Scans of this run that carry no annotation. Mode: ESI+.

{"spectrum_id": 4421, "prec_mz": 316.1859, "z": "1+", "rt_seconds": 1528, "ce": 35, "mz_values": [155.0029, 171.0843, 180.8031, 199.0403, 203.1831, 211.1047, 215.1725, 272.0864, 298.1810, 309.8807], "intensity_values": [6.6, 18.8, 4.7, 100.0, 8.8, 12.7, 49.2, 21.0, 38.4, 12.5]}

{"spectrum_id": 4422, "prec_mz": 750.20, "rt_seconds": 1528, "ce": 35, "mz_values": [426.1876, 589.8416, 612.1628, 619.9244, 644.3224, 667.7197, 685.4897, 698.9277, 710.6387, 735.5047], "intensity_values": [47.5, 50.8, 67.4, 77.5, 55.4, 85.3, 89.9, 53.6, 100.0, 63.2]}

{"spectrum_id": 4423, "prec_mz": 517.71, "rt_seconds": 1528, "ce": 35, "mz_values": [215.7983, 296.8637, 326.2631, 360.8899, 409.9364, 436.3760, 447.9210, 499.7572, 501.2344, 510.0385], "intensity_values": [18.6, 15.9, 54.5, 37.5, 29.7, 26.4, 36.8, 100.0, 85.9, 80.3]}

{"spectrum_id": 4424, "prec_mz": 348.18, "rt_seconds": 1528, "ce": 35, "mz_values": [148.0564, 173.1141, 180.8648, 201.0088, 229.0956, 239.8789, 291.6934, 305.1803, 330.2715, 338.6838], "intensity_values": [59.1, 32.5, 6.9, 100.0, 97.4, 5.9, 9.3, 7.9, 68.4, 9.2]}

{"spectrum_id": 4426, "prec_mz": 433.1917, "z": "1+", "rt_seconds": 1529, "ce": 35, "mz_values": [245.1257, 263.0834, 286.1827, 333.7353, 380.3207, 402.2561, 411.7823, 415.2162, 424.0416, 424.8547], "intensity_values": [10.0, 100.0, 32.4, 5.1, 5.0, 5.1, 3.8, 36.4, 9.5, 3.3]}

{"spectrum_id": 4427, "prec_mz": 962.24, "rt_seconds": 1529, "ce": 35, "mz_values": [382.8572, 452.7319, 619.4778, 731.3740, 743.1854, 757.4395, 863.9428, 931.5183, 944.3663], "intensity_values": [29.1, 20.8, 7.4, 100.0, 44.7, 11.4, 22.0, 15.6, 19.8]}

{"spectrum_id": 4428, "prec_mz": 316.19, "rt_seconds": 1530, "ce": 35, "mz_values": [153.1562, 155.0661, 171.0357, 199.0370, 203.1334, 215.1872, 255.1535, 272.2106, 298.2579, 300.7635], "intensity_values": [7.7, 9.0, 19.7, 100.0, 33.5, 41.1, 19.7, 12.2, 78.0, 20.7]}

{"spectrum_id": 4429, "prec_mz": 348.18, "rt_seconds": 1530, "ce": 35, "mz_values": [130.0508, 148.0497, 173.0221, 201.0606, 228.8221, 242.8141, 330.2634, 339.1297], "intensity_values": [10.3, 43.5, 14.1, 100.0, 46.3, 7.0, 36.9, 19.3]}

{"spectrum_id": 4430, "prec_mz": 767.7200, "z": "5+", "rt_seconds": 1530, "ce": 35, "mz_values": [753.4973, 789.1126, 1952.1248, 1977.9939, 1980.3673, 1981.4318, 1985.9113, 1989.6643, 1994.2507, 1999.9919], "intensity_values": [16.9, 18.7, 36.0, 29.3, 22.8, 18.5, 20.0, 26.5, 100.0, 64.9]}

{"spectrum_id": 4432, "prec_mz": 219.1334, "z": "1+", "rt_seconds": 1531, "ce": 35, "mz_values": [132.0488, 132.9555, 173.0870, 174.0971, 176.1702, 192.0392, 202.0407, 214.2541], "intensity_values": [8.2, 22.9, 12.7, 64.0, 6.0, 5.1, 100.0, 6.9]}

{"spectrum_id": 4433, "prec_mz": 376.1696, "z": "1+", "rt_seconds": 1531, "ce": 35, "mz_values": [147.9128, 200.9594, 229.0259, 244.3018, 261.0876, 346.8635, 349.4210, 356.9482, 358.1568, 366.7123], "intensity_values": [22.6, 15.7, 100.0, 7.8, 9.4, 5.5, 3.5, 6.5, 54.9, 3.0]}

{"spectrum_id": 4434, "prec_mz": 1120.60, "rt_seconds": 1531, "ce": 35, "mz_values": [633.9164, 816.6312, 901.0408, 909.4265, 918.6149, 990.1899, 1048.2805], "intensity_values": [55.2, 24.7, 39.6, 100.0, 20.5, 64.1, 62.8]}

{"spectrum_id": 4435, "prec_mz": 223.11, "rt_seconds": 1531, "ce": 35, "mz_values": [120.0177, 176.9560, 204.9238, 206.0919], "intensity_values": [100.0, 3.0, 4.0, 3.9]}

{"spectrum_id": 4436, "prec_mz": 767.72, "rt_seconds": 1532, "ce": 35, "mz_values": [389.9843, 502.4468, 668.2461, 681.2811, 710.9125, 711.7064, 716.7308, 718.7554, 740.1004, 753.6036], "intensity_values": [39.4, 39.5, 60.1, 49.2, 72.6, 75.2, 100.0, 42.3, 42.3, 98.8]}

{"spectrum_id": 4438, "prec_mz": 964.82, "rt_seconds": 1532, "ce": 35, "mz_values": [387.4481, 799.0882, 947.2087], "intensity_values": [11.4, 36.3, 100.0]}

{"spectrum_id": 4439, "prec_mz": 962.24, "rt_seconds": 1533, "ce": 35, "mz_values": [463.4860, 554.5621], "intensity_values": [100.0, 98.9]}

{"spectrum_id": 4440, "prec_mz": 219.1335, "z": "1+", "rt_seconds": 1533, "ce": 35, "mz_values": [132.1460, 132.9984, 173.0101, 174.0136, 201.9846], "intensity_values": [11.7, 17.8, 10.3, 92.1, 100.0]}

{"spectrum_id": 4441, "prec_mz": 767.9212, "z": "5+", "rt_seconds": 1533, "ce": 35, "mz_values": [1933.0555, 1939.6125, 1946.5676, 1949.2323, 1966.5168, 1979.3293, 1985.9304, 1989.0944, 1990.8142, 1996.6476], "intensity_values": [59.0, 13.6, 16.7, 14.9, 100.0, 28.9, 49.3, 37.7, 47.1, 52.7]}

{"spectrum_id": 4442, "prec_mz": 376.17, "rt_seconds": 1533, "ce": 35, "mz_values": [148.0406, 201.1429, 229.0375, 292.7314, 330.6804, 338.2706, 357.9469, 364.8355, 367.2083], "intensity_values": [11.5, 22.6, 100.0, 3.1, 7.6, 8.8, 30.7, 3.4, 6.0]}

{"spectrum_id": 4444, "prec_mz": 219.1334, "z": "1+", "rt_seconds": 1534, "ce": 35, "mz_values": [131.9474, 133.0565, 173.1691, 174.0982, 202.0543], "intensity_values": [7.3, 22.2, 9.9, 83.8, 100.0]}

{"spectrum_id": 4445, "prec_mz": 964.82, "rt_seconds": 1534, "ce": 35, "mz_values": [623.7783, 845.0512], "intensity_values": [100.0, 42.2]}

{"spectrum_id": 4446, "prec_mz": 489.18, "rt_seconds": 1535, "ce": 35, "mz_values": [244.2022, 260.3249, 357.2743, 359.0949, 391.2902, 399.0324, 480.5279, 481.5308], "intensity_values": [14.8, 23.9, 7.6, 7.6, 100.0, 6.7, 32.0, 5.9]}

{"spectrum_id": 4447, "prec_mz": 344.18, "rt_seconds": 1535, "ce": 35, "mz_values": [118.0068, 217.0922, 227.1688, 245.0648, 326.1818], "intensity_values": [6.6, 6.9, 5.5, 18.5, 100.0]}

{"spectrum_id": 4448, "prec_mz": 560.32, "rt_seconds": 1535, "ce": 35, "mz_values": [170.9655, 414.1669, 433.7065, 460.1348, 497.7692, 498.4544, 510.5668, 522.5433, 541.8145, 551.8638], "intensity_values": [100.0, 15.3, 15.0, 20.9, 42.8, 27.2, 14.0, 27.7, 48.5, 39.9]}

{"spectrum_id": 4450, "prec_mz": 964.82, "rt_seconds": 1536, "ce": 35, "mz_values": [553.7671, 817.0131, 946.4789], "intensity_values": [13.1, 100.0, 26.9]}

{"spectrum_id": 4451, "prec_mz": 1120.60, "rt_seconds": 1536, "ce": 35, "mz_values": [433.8023, 454.5082, 589.1678, 922.0864, 927.3695, 990.1001], "intensity_values": [13.2, 53.2, 14.2, 44.9, 100.0, 62.8]}

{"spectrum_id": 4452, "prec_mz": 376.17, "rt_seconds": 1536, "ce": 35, "mz_values": [201.0106, 229.0313, 255.0709, 259.9468, 326.7086, 358.1751, 359.8731, 369.9154], "intensity_values": [17.7, 100.0, 4.6, 3.4, 4.9, 24.2, 15.0, 12.5]}

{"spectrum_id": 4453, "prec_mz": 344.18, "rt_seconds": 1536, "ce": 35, "mz_values": [118.0678, 211.2021, 217.2020, 245.0964, 306.1686, 326.1298, 334.8327], "intensity_values": [7.6, 3.8, 8.1, 26.2, 3.2, 100.0, 6.3]}

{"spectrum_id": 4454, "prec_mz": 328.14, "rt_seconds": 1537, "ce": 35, "mz_values": [310.1863], "intensity_values": [100.0]}

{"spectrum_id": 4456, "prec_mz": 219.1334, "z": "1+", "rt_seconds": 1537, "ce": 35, "mz_values": [132.0687, 172.9959, 201.0175], "intensity_values": [24.4, 100.0, 92.0]}

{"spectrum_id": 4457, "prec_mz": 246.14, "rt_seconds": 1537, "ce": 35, "mz_values": [200.1199, 211.0422, 228.0269, 229.0875], "intensity_values": [6.8, 6.0, 73.1, 100.0]}

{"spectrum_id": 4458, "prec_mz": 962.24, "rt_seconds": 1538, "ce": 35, "mz_values": [375.0367, 491.3574, 589.1273, 751.6312], "intensity_values": [49.3, 14.9, 29.0, 100.0]}

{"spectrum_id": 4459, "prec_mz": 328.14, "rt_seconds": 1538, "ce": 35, "mz_values": [310.1481], "intensity_values": [100.0]}

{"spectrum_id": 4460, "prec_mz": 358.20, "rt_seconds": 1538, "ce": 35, "mz_values": [182.9975, 210.9417, 245.1423, 269.8647, 302.2032, 309.8759, 317.0740, 320.1665, 339.8721, 349.3929], "intensity_values": [8.2, 36.5, 100.0, 4.9, 3.7, 13.4, 4.4, 5.0, 4.7, 18.0]}

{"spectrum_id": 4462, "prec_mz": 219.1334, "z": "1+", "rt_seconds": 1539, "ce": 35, "mz_values": [132.0011, 173.0281, 201.0582], "intensity_values": [24.5, 100.0, 83.7]}

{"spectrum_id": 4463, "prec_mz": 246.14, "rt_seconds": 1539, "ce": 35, "mz_values": [170.9273, 200.1801, 210.9629, 211.9858, 228.1363, 229.0930], "intensity_values": [6.5, 12.8, 6.5, 5.7, 80.7, 100.0]}

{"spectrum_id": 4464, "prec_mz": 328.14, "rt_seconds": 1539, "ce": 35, "mz_values": [310.1385, 321.1342], "intensity_values": [100.0, 3.7]}

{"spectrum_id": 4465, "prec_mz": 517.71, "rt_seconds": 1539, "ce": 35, "mz_values": [267.2658, 302.2086, 334.4080, 384.2204, 387.2213, 395.1029, 454.4741, 459.9532, 468.1630, 508.3759], "intensity_values": [41.1, 65.7, 38.0, 32.4, 28.7, 38.9, 34.6, 33.1, 100.0, 38.0]}

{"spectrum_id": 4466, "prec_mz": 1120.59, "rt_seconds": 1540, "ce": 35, "mz_values": [449.4691, 561.4335], "intensity_values": [17.1, 100.0]}

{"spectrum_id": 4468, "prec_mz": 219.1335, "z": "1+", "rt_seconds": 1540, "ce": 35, "mz_values": [131.9445, 173.0097, 201.0612], "intensity_values": [24.4, 100.0, 87.3]}

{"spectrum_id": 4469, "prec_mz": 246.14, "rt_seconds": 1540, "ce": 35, "mz_values": [200.1930, 211.1330, 228.0741, 229.1182], "intensity_values": [10.6, 6.5, 75.7, 100.0]}

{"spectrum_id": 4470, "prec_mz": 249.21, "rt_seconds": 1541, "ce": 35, "mz_values": [117.1225, 149.9683, 171.8685, 172.8697, 203.2207, 219.1868, 221.0755, 229.0297, 231.0572, 231.9260], "intensity_values": [31.1, 33.0, 7.0, 100.0, 23.8, 14.7, 6.7, 11.3, 24.2, 46.1]}

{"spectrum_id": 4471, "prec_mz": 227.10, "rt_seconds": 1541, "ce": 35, "mz_values": [113.9723, 116.0175, 181.0484, 209.0551, 210.1112], "intensity_values": [4.1, 20.8, 18.0, 100.0, 10.2]}

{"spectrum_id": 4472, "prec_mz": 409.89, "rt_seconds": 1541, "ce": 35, "mz_values": [227.0400, 260.1645, 276.3177, 277.2141, 347.8268, 352.9591, 372.4245, 374.4539, 385.0474, 397.7869], "intensity_values": [14.0, 11.8, 14.5, 24.5, 12.6, 15.2, 100.0, 10.7, 39.3, 9.7]}

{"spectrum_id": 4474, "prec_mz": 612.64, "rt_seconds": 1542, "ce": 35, "mz_values": [349.9477, 367.3162, 376.3374, 447.1474, 458.3350, 498.2598, 531.1625, 558.8541, 561.5338, 580.9655], "intensity_values": [17.4, 24.4, 14.2, 30.0, 57.5, 29.0, 100.0, 63.4, 32.9, 61.3]}

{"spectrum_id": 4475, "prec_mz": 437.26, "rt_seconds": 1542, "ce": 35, "mz_values": [322.3771, 344.8826, 366.2537, 391.0660, 393.2765, 395.4846, 414.0244, 420.0932], "intensity_values": [72.5, 83.5, 32.5, 30.6, 30.8, 61.5, 100.0, 25.5]}

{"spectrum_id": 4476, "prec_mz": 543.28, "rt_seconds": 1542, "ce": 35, "mz_values": [242.1597, 252.9167, 276.1486, 327.1935, 355.2513, 430.4769, 513.9068, 525.2601, 526.9733, 531.4625], "intensity_values": [44.4, 17.3, 9.4, 70.3, 100.0, 12.4, 10.7, 24.3, 33.3, 34.9]}

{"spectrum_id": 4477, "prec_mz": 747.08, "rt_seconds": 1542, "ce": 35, "mz_values": [538.0657, 582.2427, 588.3268, 611.6268, 613.7905, 631.0931, 666.6840, 683.4042], "intensity_values": [10.2, 35.1, 36.3, 40.4, 63.4, 49.6, 100.0, 44.4]}

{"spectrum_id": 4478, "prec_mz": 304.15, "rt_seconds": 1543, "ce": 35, "mz_values": [215.0041, 229.0721, 241.3047, 286.1380, 286.9542], "intensity_values": [9.1, 100.0, 3.0, 25.8, 4.4]}

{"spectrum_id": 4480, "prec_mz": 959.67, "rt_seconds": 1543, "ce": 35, "mz_values": [351.4112, 394.6776, 770.3546, 790.2283, 849.9614, 853.4200, 906.8910, 924.2188], "intensity_values": [41.1, 9.5, 17.2, 26.0, 23.1, 84.7, 16.6, 100.0]}

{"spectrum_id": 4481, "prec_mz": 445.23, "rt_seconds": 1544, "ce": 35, "mz_values": [172.9414, 203.1061, 219.1374, 332.1777, 392.3538, 408.9599, 427.3789, 428.3902, 435.3150, 438.2298], "intensity_values": [16.4, 8.0, 100.0, 9.3, 16.4, 15.5, 15.1, 17.1, 39.5, 24.5]}

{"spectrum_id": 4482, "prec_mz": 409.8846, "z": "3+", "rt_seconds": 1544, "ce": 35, "mz_values": [372.4077, 400.7072, 501.3501, 502.0310, 520.5528, 558.0749], "intensity_values": [23.4, 4.0, 9.8, 6.6, 10.4, 100.0]}

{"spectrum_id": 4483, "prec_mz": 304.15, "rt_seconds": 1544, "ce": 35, "mz_values": [201.1633, 215.1224, 229.0487, 286.0797, 287.1576], "intensity_values": [3.6, 6.7, 100.0, 20.9, 4.5]}

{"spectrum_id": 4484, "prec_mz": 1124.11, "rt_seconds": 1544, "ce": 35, "mz_values": [416.8965, 791.3367], "intensity_values": [100.0, 91.1]}

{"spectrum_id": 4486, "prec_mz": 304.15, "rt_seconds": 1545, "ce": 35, "mz_values": [215.1650, 229.0002, 286.0529, 286.9875], "intensity_values": [9.6, 100.0, 19.4, 3.7]}

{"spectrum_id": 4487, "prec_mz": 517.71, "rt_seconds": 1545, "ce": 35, "mz_values": [291.0486, 381.1869, 460.1858, 475.7838, 477.4792, 486.0042, 499.8364, 504.9124, 508.4096, 509.3755], "intensity_values": [62.2, 34.8, 30.2, 46.2, 85.8, 29.5, 100.0, 77.3, 71.4, 37.6]}

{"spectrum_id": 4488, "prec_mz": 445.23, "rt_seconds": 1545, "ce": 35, "mz_values": [219.1064, 247.1852, 331.8474, 356.1338, 401.1081, 421.1902, 425.2226, 429.0971, 434.9457], "intensity_values": [100.0, 10.5, 4.4, 11.0, 4.0, 7.6, 9.4, 10.5, 54.1]}

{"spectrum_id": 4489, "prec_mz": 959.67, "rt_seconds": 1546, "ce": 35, "mz_values": [524.7040, 861.2211, 940.1125, 941.5334, 947.6812], "intensity_values": [3.9, 5.0, 100.0, 15.7, 4.5]}

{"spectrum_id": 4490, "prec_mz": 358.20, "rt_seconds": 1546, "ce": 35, "mz_values": [132.0133, 147.9607, 183.0915, 210.9397, 227.1716, 245.1911, 312.1941, 317.0324, 323.1241, 328.7678], "intensity_values": [8.4, 5.0, 14.7, 20.4, 8.6, 100.0, 4.2, 8.5, 4.0, 6.4]}

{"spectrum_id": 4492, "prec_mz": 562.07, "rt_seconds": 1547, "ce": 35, "mz_values": [240.0508, 380.9822, 452.2108, 456.1868, 475.7067, 476.4525, 537.0234, 544.1332, 550.1519, 551.1005], "intensity_values": [8.3, 6.5, 10.9, 8.3, 100.0, 42.5, 6.8, 6.5, 12.6, 12.5]}

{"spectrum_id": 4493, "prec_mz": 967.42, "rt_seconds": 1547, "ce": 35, "mz_values": [396.3471, 407.2774, 709.9572, 785.0099, 869.4042, 940.1841], "intensity_values": [7.1, 7.1, 25.6, 35.8, 32.3, 100.0]}

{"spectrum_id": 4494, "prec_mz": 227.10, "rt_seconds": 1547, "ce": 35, "mz_values": [113.8646, 116.0527, 180.9450, 209.0965], "intensity_values": [4.7, 23.9, 11.5, 100.0]}

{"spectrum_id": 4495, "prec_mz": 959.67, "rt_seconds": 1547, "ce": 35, "mz_values": [791.3414, 820.9251, 828.6138, 844.0412, 846.5029, 883.9758, 899.4543, 943.6992, 944.5248, 947.5394], "intensity_values": [85.7, 34.8, 7.3, 82.2, 38.3, 100.0, 40.8, 33.4, 30.5, 59.8]}

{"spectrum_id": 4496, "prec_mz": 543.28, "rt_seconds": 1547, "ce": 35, "mz_values": [242.2928, 280.2032, 327.1043, 340.2754, 355.1476, 445.4962, 470.9344, 498.2673, 499.2262, 525.4496], "intensity_values": [35.9, 14.6, 100.0, 14.6, 74.5, 24.8, 20.1, 60.3, 42.2, 19.4]}

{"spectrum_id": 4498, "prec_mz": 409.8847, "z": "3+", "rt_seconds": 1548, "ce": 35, "mz_values": [277.0164, 372.4576, 383.2864, 400.7749, 453.5512, 498.2198, 501.4231, 520.4368, 558.0645], "intensity_values": [3.2, 13.7, 4.8, 5.9, 8.5, 3.6, 12.5, 6.4, 100.0]}

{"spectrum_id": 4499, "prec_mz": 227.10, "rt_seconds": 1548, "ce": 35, "mz_values": [113.8661, 115.9879, 181.0926, 209.0997, 210.0960], "intensity_values": [3.1, 26.9, 22.4, 100.0, 5.7]}

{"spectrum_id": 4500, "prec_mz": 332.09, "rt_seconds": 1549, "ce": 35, "mz_values": [157.9574, 168.8691, 171.1341, 185.0294, 203.0423, 211.0908, 229.0660, 304.2823, 314.0768, 315.1309], "intensity_values": [12.3, 19.1, 12.0, 12.8, 55.4, 14.0, 91.9, 35.2, 100.0, 9.6]}

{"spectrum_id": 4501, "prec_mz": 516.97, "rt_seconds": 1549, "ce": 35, "mz_values": [197.1587, 278.0023, 388.0344, 461.6510, 464.4158, 486.1959, 489.6924, 495.3784, 497.3780, 500.1952], "intensity_values": [48.8, 44.1, 49.8, 73.6, 72.6, 52.1, 75.9, 61.4, 100.0, 87.2]}

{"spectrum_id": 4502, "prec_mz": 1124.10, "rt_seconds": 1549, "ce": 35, "mz_values": [992.8286], "intensity_values": [100.0]}

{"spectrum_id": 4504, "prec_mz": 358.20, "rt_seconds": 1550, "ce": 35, "mz_values": [132.0343, 182.9268, 210.7855, 225.8834, 227.0499, 236.1570, 244.0636, 245.2421, 289.3185, 317.2462], "intensity_values": [15.8, 4.7, 50.7, 4.3, 36.4, 12.4, 3.1, 100.0, 3.9, 3.7]}

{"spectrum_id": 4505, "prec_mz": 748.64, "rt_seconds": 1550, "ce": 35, "mz_values": [220.1630, 632.4957, 633.4107, 650.1741, 662.6135, 690.9245, 692.9542, 706.3547, 712.1684, 739.1215], "intensity_values": [31.4, 40.8, 69.2, 36.2, 34.6, 61.6, 100.0, 30.2, 51.7, 56.7]}

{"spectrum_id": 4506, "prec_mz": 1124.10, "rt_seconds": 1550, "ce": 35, "mz_values": [506.1230, 685.8277, 955.6459, 971.6219], "intensity_values": [9.5, 20.9, 14.6, 100.0]}

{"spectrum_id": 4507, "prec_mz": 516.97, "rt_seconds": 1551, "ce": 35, "mz_values": [365.3585, 369.3713, 403.2788, 435.2101, 452.3484, 479.0538, 496.7783, 499.0578, 502.5314, 503.2000], "intensity_values": [47.9, 30.6, 25.0, 32.5, 100.0, 78.9, 51.7, 20.3, 17.4, 25.6]}

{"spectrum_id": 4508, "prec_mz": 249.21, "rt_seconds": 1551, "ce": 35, "mz_values": [103.9647, 114.9578, 115.9750, 149.9088, 151.9680, 173.0439, 174.9642, 203.0555, 231.0178, 232.0619], "intensity_values": [12.3, 22.8, 6.9, 12.2, 5.5, 100.0, 5.5, 9.4, 33.4, 6.8]}

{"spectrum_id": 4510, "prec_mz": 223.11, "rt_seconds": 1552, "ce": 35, "mz_values": [120.0291, 176.9814, 204.9905, 205.9509], "intensity_values": [100.0, 7.1, 3.6, 6.6]}

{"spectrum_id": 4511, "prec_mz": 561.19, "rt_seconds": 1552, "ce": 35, "mz_values": [415.2127, 427.7325, 456.2111, 475.8585, 479.8293, 503.4798, 538.0927, 543.3199, 550.6063, 552.6154], "intensity_values": [10.0, 7.5, 12.2, 100.0, 12.3, 39.7, 38.9, 32.5, 48.5, 13.0]}

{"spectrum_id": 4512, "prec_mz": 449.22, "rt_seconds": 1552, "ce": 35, "mz_values": [223.0213, 235.1153, 378.0434, 390.4166, 409.3982, 431.3457, 435.7942, 437.0818, 441.0213, 442.6978], "intensity_values": [12.0, 15.9, 17.4, 11.8, 18.6, 100.0, 12.4, 18.2, 16.4, 19.2]}

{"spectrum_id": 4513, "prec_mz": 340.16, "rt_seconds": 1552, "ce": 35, "mz_values": [113.9957, 148.0579, 192.8459, 286.1466, 315.8898, 318.3650, 322.0087, 324.2956, 329.0348, 332.8216], "intensity_values": [48.1, 13.5, 11.4, 58.7, 13.6, 64.7, 76.1, 79.0, 14.4, 100.0]}

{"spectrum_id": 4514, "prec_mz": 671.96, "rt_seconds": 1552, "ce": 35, "mz_values": [268.7218, 342.2339, 509.9727, 572.5732, 574.0831, 596.7584, 615.1595, 633.4530, 654.0456, 663.1707], "intensity_values": [5.9, 12.9, 5.0, 6.9, 10.1, 11.3, 10.4, 100.0, 43.7, 11.0]}

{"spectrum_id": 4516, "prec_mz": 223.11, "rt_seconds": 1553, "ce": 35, "mz_values": [120.0088, 206.0656], "intensity_values": [100.0, 4.1]}

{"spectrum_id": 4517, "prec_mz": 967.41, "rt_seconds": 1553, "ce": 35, "mz_values": [675.0095, 798.8253, 939.3704], "intensity_values": [78.7, 63.0, 100.0]}

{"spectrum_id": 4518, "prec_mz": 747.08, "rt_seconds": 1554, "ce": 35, "mz_values": [354.0320, 467.3232, 486.0933, 564.8494, 582.1519, 583.2551, 600.1788, 711.4048, 712.2957, 728.4492], "intensity_values": [23.3, 40.3, 20.3, 26.8, 100.0, 20.4, 48.3, 30.8, 20.5, 94.6]}

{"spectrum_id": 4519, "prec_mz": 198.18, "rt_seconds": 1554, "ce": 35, "mz_values": [66.9792, 83.0558, 99.9132, 108.0039, 121.1196, 128.0891, 138.0392, 141.9383, 174.7935, 179.8947], "intensity_values": [28.4, 28.0, 32.3, 41.4, 100.0, 25.0, 27.1, 26.9, 29.2, 74.4]}

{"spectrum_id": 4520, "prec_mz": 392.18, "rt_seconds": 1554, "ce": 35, "mz_values": [120.0812, 165.9730, 166.8936, 227.0420, 245.2771, 260.7772, 279.1689, 358.9887, 373.9175, 381.6539], "intensity_values": [11.3, 31.0, 12.0, 100.0, 6.8, 5.5, 27.4, 14.4, 22.9, 31.6]}

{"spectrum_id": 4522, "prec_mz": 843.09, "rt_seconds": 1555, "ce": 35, "mz_values": [308.9781, 565.9515, 594.8851, 622.3679, 722.1499, 726.1562, 738.3726, 745.0609, 807.1272], "intensity_values": [34.2, 71.7, 100.0, 60.9, 18.3, 57.9, 26.6, 47.0, 24.2]}

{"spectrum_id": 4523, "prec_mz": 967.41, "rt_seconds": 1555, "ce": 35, "mz_values": [619.5100, 632.1270, 869.4390, 949.9951], "intensity_values": [100.0, 42.3, 41.0, 32.3]}

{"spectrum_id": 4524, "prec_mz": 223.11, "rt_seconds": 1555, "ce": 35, "mz_values": [119.9661, 205.1945, 206.1555], "intensity_values": [100.0, 3.1, 4.7]}

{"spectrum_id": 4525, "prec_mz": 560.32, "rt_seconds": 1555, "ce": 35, "mz_values": [439.0891, 445.7929, 462.1284, 492.6806, 502.5797, 503.3242, 506.5510, 542.1702, 550.1081, 551.1903], "intensity_values": [28.4, 20.4, 33.5, 20.5, 20.7, 52.0, 27.4, 100.0, 19.2, 57.4]}

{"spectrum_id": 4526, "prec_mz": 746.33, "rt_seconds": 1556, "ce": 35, "mz_values": [354.2223, 467.2995, 536.2829, 565.1389, 582.1901, 600.4409, 710.3858, 712.6188, 728.3679, 729.3104], "intensity_values": [28.0, 67.9, 26.7, 20.1, 100.0, 41.6, 20.7, 19.6, 57.4, 16.2]}

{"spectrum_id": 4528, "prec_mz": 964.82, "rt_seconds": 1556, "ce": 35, "mz_values": [490.4335, 550.5397, 738.3637, 800.7928, 866.0391, 868.4544, 920.1740], "intensity_values": [21.9, 16.1, 43.1, 83.9, 100.0, 56.3, 49.5]}

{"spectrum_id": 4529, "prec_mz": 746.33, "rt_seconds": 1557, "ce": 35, "mz_values": [354.0796, 372.2098, 467.2016, 485.3716, 565.1127, 582.2810, 600.2985, 719.1317, 728.6028, 735.0980], "intensity_values": [18.6, 18.5, 56.8, 24.1, 21.5, 100.0, 61.5, 31.4, 11.8, 11.8]}

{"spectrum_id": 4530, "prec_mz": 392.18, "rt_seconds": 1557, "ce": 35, "mz_values": [149.0877, 165.9935, 227.1430, 245.2396, 278.9761, 335.7022, 369.0116, 373.9233, 383.4025, 385.9281], "intensity_values": [4.3, 22.9, 100.0, 7.6, 10.7, 7.4, 5.4, 4.6, 7.4, 8.8]}

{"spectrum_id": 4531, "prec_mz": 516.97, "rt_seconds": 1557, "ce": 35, "mz_values": [355.0040, 377.3455, 402.4175, 410.8262, 441.8190, 462.7141, 473.4041, 483.9249, 499.0210, 508.3708], "intensity_values": [9.8, 8.8, 10.0, 71.9, 12.4, 22.4, 45.5, 10.3, 100.0, 82.2]}

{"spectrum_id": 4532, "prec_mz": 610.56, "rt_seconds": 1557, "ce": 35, "mz_values": [328.1763, 398.3124, 414.2498, 493.0875, 517.8425, 522.7308, 571.4404, 575.9902, 592.0854, 592.9722], "intensity_values": [14.2, 23.1, 54.6, 14.0, 95.6, 27.3, 16.7, 100.0, 56.6, 55.5]}

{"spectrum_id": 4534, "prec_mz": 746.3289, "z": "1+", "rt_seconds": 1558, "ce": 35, "mz_values": [354.3158, 372.3188, 467.1311, 483.1246, 485.3852, 566.6298, 582.2044, 600.2775, 728.3162, 729.2874], "intensity_values": [38.2, 9.4, 46.3, 10.1, 14.6, 14.0, 100.0, 71.6, 15.9, 10.9]}

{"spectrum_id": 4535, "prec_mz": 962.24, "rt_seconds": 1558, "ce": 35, "mz_values": [378.1990, 409.1215, 782.7007, 920.1205], "intensity_values": [58.0, 30.4, 13.1, 100.0]}

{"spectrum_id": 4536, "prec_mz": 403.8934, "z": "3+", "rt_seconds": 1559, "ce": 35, "mz_values": [184.8732, 213.0765, 300.1330, 333.2027, 386.2598, 392.7490, 395.2466, 449.6498, 499.3814, 500.0370], "intensity_values": [5.7, 5.8, 8.4, 60.2, 4.5, 7.2, 4.4, 6.2, 100.0, 34.4]}

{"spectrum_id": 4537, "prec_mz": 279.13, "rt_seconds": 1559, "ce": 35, "mz_values": [115.9750, 182.1150, 204.8361, 221.8375, 230.7652, 242.9208, 248.0976, 259.1057, 261.1796, 262.0569], "intensity_values": [29.4, 30.8, 100.0, 12.3, 14.0, 30.4, 30.8, 13.0, 59.8, 9.0]}

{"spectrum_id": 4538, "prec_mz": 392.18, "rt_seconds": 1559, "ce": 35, "mz_values": [120.0503, 166.0402, 227.1079, 244.8753, 278.8955, 337.1942, 346.7087, 372.8685, 383.0148, 383.7416], "intensity_values": [4.5, 54.5, 100.0, 4.0, 5.0, 6.3, 3.8, 5.4, 5.8, 7.5]}

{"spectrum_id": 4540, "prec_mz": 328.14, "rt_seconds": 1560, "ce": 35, "mz_values": [258.9409, 310.1848], "intensity_values": [3.9, 100.0]}

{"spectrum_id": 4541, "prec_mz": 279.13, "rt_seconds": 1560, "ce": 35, "mz_values": [120.1062, 188.0857, 204.9332, 214.9981, 228.8943, 234.9352, 236.9673, 261.1335, 262.0337, 265.2097], "intensity_values": [36.5, 59.5, 100.0, 28.5, 35.8, 48.8, 67.6, 67.7, 69.1, 27.9]}

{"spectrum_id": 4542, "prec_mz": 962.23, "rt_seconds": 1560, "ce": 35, "mz_values": [493.1309, 944.0504], "intensity_values": [27.6, 100.0]}

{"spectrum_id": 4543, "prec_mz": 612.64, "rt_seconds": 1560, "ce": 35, "mz_values": [184.9019, 367.2695, 396.7697, 538.5015, 546.0670, 549.2244, 559.0261, 576.7065, 579.3643, 599.3597], "intensity_values": [53.8, 24.5, 49.6, 46.9, 30.8, 28.0, 16.1, 57.3, 18.5, 100.0]}

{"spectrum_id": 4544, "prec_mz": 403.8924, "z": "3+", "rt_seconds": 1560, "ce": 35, "mz_values": [245.8120, 250.2403, 333.2980, 372.3147, 385.7178, 390.0231, 395.1129, 449.5617, 499.4983, 532.5701], "intensity_values": [3.5, 7.8, 36.4, 7.0, 10.8, 3.6, 7.5, 13.6, 100.0, 12.2]}

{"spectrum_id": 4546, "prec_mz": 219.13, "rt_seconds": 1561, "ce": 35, "mz_values": [131.9310, 173.1127, 201.0131], "intensity_values": [34.3, 88.1, 100.0]}

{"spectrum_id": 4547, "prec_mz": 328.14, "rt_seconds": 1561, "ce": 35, "mz_values": [279.1657, 310.1351], "intensity_values": [3.8, 100.0]}

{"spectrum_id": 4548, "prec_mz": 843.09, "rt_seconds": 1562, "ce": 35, "mz_values": [511.8090, 624.2933, 779.4105], "intensity_values": [87.9, 12.9, 100.0]}

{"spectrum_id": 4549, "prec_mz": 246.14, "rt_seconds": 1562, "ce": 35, "mz_values": [200.0965, 211.0615, 228.0412, 229.1037], "intensity_values": [11.3, 3.9, 71.6, 100.0]}

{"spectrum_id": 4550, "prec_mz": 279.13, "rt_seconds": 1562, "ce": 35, "mz_values": [148.8338, 166.9191, 180.8074, 211.1059, 219.1371, 232.8350, 237.9919, 251.0649, 261.0873, 270.8069], "intensity_values": [44.7, 38.5, 67.0, 70.6, 77.2, 49.3, 100.0, 59.4, 72.7, 81.7]}

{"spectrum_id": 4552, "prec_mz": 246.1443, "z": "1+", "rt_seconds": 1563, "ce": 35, "mz_values": [200.1372, 211.0672, 228.0357, 229.0081], "intensity_values": [13.7, 6.6, 77.4, 100.0]}

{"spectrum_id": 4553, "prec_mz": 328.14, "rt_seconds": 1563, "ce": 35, "mz_values": [310.1421], "intensity_values": [100.0]}

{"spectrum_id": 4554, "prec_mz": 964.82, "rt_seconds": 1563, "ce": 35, "mz_values": [502.2176], "intensity_values": [100.0]}

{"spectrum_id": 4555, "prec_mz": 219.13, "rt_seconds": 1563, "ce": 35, "mz_values": [132.1021, 173.0986, 201.0313], "intensity_values": [22.4, 100.0, 64.1]}

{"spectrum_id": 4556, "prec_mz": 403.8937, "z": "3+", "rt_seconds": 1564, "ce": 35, "mz_values": [212.8337, 333.3129, 385.5143, 394.5635, 395.3403, 449.7805, 499.5330, 500.9245, 548.8267, 556.8125], "intensity_values": [6.6, 42.6, 6.0, 5.2, 4.5, 16.9, 100.0, 3.9, 4.0, 4.0]}

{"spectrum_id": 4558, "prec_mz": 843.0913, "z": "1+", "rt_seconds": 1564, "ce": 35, "mz_values": [737.3467, 744.6592, 774.4233], "intensity_values": [95.5, 100.0, 62.5]}

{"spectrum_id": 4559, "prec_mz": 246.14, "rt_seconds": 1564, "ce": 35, "mz_values": [200.1316, 211.0139, 228.0977, 229.1001], "intensity_values": [10.8, 5.2, 72.5, 100.0]}

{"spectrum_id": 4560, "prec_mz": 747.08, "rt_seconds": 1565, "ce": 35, "mz_values": [354.1573, 467.1094, 467.8829, 485.4113, 565.2066, 582.3340, 600.1900, 601.2994, 728.3218, 729.4963], "intensity_values": [48.3, 30.5, 23.9, 13.2, 11.9, 100.0, 29.0, 22.6, 25.3, 13.1]}

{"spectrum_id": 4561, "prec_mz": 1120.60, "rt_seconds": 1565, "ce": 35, "mz_values": [716.5001, 869.9330, 917.1487, 1104.2469], "intensity_values": [45.3, 100.0, 49.8, 48.3]}

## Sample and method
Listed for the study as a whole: food metagenome, blank sample
Instrument: LTQ-FT (Thermo Fisher Scientific)
Run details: food: Pork hum; organism: food metagenome
Title: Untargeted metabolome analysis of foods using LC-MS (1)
